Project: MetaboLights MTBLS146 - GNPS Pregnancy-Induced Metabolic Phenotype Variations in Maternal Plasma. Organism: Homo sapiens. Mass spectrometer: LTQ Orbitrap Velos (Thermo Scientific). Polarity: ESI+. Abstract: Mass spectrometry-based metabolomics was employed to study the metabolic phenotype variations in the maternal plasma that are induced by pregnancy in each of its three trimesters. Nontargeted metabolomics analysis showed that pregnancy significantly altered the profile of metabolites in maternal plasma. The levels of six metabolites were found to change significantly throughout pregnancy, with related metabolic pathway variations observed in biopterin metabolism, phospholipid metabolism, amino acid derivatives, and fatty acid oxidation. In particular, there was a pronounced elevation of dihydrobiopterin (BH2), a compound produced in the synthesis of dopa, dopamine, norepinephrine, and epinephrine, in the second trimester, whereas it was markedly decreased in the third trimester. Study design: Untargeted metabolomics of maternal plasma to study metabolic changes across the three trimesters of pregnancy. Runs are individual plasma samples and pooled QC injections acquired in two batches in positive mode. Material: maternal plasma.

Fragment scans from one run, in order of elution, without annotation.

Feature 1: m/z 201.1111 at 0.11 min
111.0850 29
129.0582 99
147.1068 7
169.0332 13
183.1191 100

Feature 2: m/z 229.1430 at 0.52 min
83.1124 4
111.1394 7
129.1009 34
141.1312 4
147.0957 45
193.1429 12
211.1487 100

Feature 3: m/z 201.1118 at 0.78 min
111.1155 29
129.1022 94
147.0620 7
169.0079 15
183.0978 100

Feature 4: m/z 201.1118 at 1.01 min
101.1369 4
111.1264 29
129.1015 98
147.0437 7
169.0114 14
173.1136 4
183.1265 100

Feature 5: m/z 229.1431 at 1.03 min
111.1111 6
129.1006 38
141.1205 5
147.0818 41
193.1102 12
211.1513 100

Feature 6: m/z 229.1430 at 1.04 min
111.1201 7
129.1025 37
141.1270 4
147.0678 43
193.1305 14
211.1505 100

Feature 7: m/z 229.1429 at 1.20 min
83.0994 4
111.0834 6
129.1008 38
147.0635 44
193.0923 12
211.1636 100

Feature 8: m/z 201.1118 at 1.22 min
101.1378 5
111.1119 30
129.1019 98
147.0421 7
169.0384 13
183.1346 100

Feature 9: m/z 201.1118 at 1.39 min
101.1212 4
111.1244 31
129.0775 98
147.1104 8
169.0437 12
183.1054 100

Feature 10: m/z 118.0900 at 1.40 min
72.1034 100
75.0579 4
88.9811 20
100.0526 12

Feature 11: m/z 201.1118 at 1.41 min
101.1026 4
111.0911 31
129.0987 100
147.0753 7
169.0791 13
183.1124 100

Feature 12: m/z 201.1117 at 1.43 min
101.0905 5
111.1003 31
129.0938 100
147.0758 6
169.0062 11
183.1219 99

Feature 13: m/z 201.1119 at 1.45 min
101.0853 4
111.0614 29
129.0467 98
147.0898 7
168.9997 11
183.0595 100

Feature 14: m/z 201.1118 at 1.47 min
111.0900 33
129.0771 95
147.0530 6
155.0854 4
169.0155 11
183.0873 100

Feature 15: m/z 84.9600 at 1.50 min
54.9367 13
57.0734 100
67.0940 69

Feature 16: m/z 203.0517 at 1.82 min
83.0322 8
129.1718 10
143.1055 100
185.0880 13

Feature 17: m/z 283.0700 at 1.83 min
141.0036 6
152.9676 37
214.8294 16
217.0952 17
219.0662 16
223.0357 8
224.9742 8
239.0661 100
245.0189 5
246.9901 5

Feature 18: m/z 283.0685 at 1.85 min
141.0215 5
152.9211 40
157.0641 6
164.9362 5
214.8522 11
217.0994 18
219.1026 14
222.9241 6
224.8850 8
237.0715 5
239.1104 100
240.0156 10
244.8113 7
246.9435 4
265.1592 5

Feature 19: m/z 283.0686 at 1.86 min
152.9599 42
214.8155 7
217.0770 14
219.1791 14
223.0180 10
224.8440 8
239.0983 100
240.0666 7
244.9676 9
247.0486 9
265.2200 4

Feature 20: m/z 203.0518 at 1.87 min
130.1537 8
143.0580 100
185.1007 42

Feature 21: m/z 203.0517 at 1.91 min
114.1417 4
116.1316 48
133.1182 15
143.1508 100
158.9196 5
172.1926 20
185.1082 38

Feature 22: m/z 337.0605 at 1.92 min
132.0153 7
138.1054 7
146.0385 5
175.0627 23
178.0132 4
203.0687 100
204.0125 72
217.0609 61
221.0597 11
233.0753 21
247.0967 87
275.1131 7
277.0689 4
279.1195 60
291.1266 14
293.1351 10

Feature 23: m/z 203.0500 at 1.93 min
83.1072 4
113.1035 9
115.0915 33
116.1089 61
133.0584 17
143.0048 69
159.1933 6
172.0680 100
185.0529 34

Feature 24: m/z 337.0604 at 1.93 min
132.0468 8
138.0707 6
146.0690 4
175.0692 23
203.0982 100
204.0354 70
217.0692 62
221.0804 11
233.0956 21
247.1002 91
275.1244 6
279.1172 65
291.1251 14
293.1505 12

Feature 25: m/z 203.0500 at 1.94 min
83.1145 4
115.1412 31
116.0803 68
142.9325 29
158.1417 72
172.0981 100
175.1591 12
185.0336 19

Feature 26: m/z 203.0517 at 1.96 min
115.1255 19
116.1377 53
133.1616 46
143.0228 34
158.1035 84
159.0659 12
172.1088 100
175.0970 6
185.1175 24
186.1078 8
195.1600 4

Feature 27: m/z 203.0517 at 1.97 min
88.0941 24
100.0618 5
116.1530 46
126.1426 9
133.0142 46
143.0411 21
158.0797 68
172.0644 100
185.1497 27
186.1974 4

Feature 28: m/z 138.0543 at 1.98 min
78.0660 45
80.9950 55
94.1327 22
106.0613 100

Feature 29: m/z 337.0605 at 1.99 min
132.0720 7
138.1144 6
146.0399 4
175.0952 24
178.0298 4
203.1110 100
204.0412 72
217.0824 65
221.0921 13
233.0920 20
247.1092 92
275.1087 7
279.1387 63
291.1159 14
293.1699 13

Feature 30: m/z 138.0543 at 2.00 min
78.0949 26
81.0178 100
110.9302 7

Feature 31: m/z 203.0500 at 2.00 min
100.1348 45
115.1073 21
133.1600 36
143.1246 32
158.1445 56
172.1028 100
175.1502 5
185.2058 58
186.2045 9

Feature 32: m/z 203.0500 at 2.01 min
100.0589 78
115.1323 32
116.1258 41
125.1121 26
126.1165 20
133.0670 30
143.0899 49
158.0773 55
171.0389 6
172.1674 100
185.1743 67
186.2150 22

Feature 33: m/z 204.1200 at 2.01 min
60.0925 15
85.0686 100
144.1462 7
145.0811 90

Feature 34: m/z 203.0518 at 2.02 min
70.0739 5
83.0700 10
100.0827 88
113.1305 10
116.1227 34
125.1127 32
133.1480 25
140.1371 4
143.1290 100
158.1525 43
159.0724 6
172.1188 78
175.1969 5
185.0737 69
186.1189 15
188.1540 9

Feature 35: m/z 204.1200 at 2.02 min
60.0972 13
85.0790 100
144.1239 7
145.0791 93

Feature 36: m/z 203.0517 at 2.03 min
83.1018 6
116.1150 60
117.1554 7
125.0573 8
126.1317 16
143.1132 64
172.1319 100
175.2228 4
185.1467 74

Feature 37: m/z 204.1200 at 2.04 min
60.0921 12
85.0327 100
144.1520 7
145.0604 86

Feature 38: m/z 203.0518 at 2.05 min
88.1182 15
113.0598 9
116.1296 34
126.1176 20
143.0606 100
158.1187 20
159.1124 5
172.1953 85
175.0119 8
185.1499 78
189.1570 4

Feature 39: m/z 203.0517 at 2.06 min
83.0651 19
113.0770 5
116.1353 46
126.1104 27
143.0943 100
158.1640 52
170.9503 13
175.1429 16
185.1629 46

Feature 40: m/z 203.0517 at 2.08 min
83.0739 8
116.1026 17
126.1122 8
133.1394 10
143.0842 65
150.1206 4
158.1635 21
159.1750 4
160.0489 7
172.1528 68
185.1682 100
186.1135 10
